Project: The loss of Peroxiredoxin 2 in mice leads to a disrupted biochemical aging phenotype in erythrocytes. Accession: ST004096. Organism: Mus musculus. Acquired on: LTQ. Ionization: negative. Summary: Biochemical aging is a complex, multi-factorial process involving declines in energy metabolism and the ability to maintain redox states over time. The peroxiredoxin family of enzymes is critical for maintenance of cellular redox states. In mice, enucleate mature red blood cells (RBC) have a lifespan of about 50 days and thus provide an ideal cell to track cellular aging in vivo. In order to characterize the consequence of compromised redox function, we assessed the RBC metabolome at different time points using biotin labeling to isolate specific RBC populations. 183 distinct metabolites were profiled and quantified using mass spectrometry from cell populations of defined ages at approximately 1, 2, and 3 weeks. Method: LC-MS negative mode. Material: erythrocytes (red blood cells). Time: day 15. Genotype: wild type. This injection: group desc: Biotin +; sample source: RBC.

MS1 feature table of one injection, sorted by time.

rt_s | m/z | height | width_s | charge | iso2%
129 | 291.3 | 2.3e3 | 5 | - | -
129 | 308.1 | 1.7e3 | 4 | - | -
129 | 246.0 | 1.6e3 | 9 | - | -
129 | 835.3 | 1.5e3 | 1 | - | -
129 | 647.7 | 3.2e3 | 4 | 1 | -
129 | 438.3 | 3.0e3 | 3 | - | -
129 | 244.1 | 2.3e3 | 3 | - | -
129 | 462.7 | 1.7e3 | 3 | - | -
129 | 226.2 | 1.5e3 | 10 | - | -
129 | 622.9 | 1.4e3 | 3 | - | -
129 | 375.2 | 1.3e3 | 3 | - | -
130 | 339.2 | 7.4e3 | 2 | 1 | -
130 | 206.2 | 4.1e3 | 3 | - | -
130 | 120.3 | 3.5e3 | 9 | - | -
130 | 293.1 | 1.4e3 | 9 | - | -
132 | 106.4 | 1.4e4 | 4 | - | -
133 | 417.4 | 2.7e3 | 3 | - | -
133 | 372.4 | 1.5e3 | 3 | - | -
133 | 327.0 | 1.4e3 | 7 | - | -
133 | 302.5 | 1.3e3 | 3 | - | -
134 | 192.1 | 2.2e3 | 4 | - | -
134 | 381.2 | 1.7e3 | 5 | - | -
134 | 301.0 | 1.7e3 | 9 | - | -
135 | 191.2 | 3.0e3 | 2 | - | -
135 | 242.3 | 2.6e3 | 5 | - | -
135 | 453.2 | 2.2e3 | 2 | - | -
135 | 244.9 | 2.9e3 | 18 | - | -
135 | 228.2 | 2.8e3 | 7 | - | -
136 | 529.3 | 1.9e3 | 2 | 1 | 24
137 | 267.0 | 2.2e3 | 14 | - | -
137 | 419.2 | 1.8e3 | 2 | - | -
137 | 299.3 | 1.6e3 | 18 | - | -
137 | 259.0 | 1.4e3 | 6 | - | -
137 | 328.7 | 2.3e3 | 23 | - | -
138 | 261.2 | 1.3e3 | 8 | - | -
139 | 391.0 | 2.7e3 | 2 | - | -
140 | 462.0 | 2.0e3 | 3 | - | -
140 | 440.4 | 1.4e3 | 5 | - | -
141 | 120.3 | 2.8e3 | 8 | - | -
141 | 333.6 | 1.5e3 | 29 | - | -
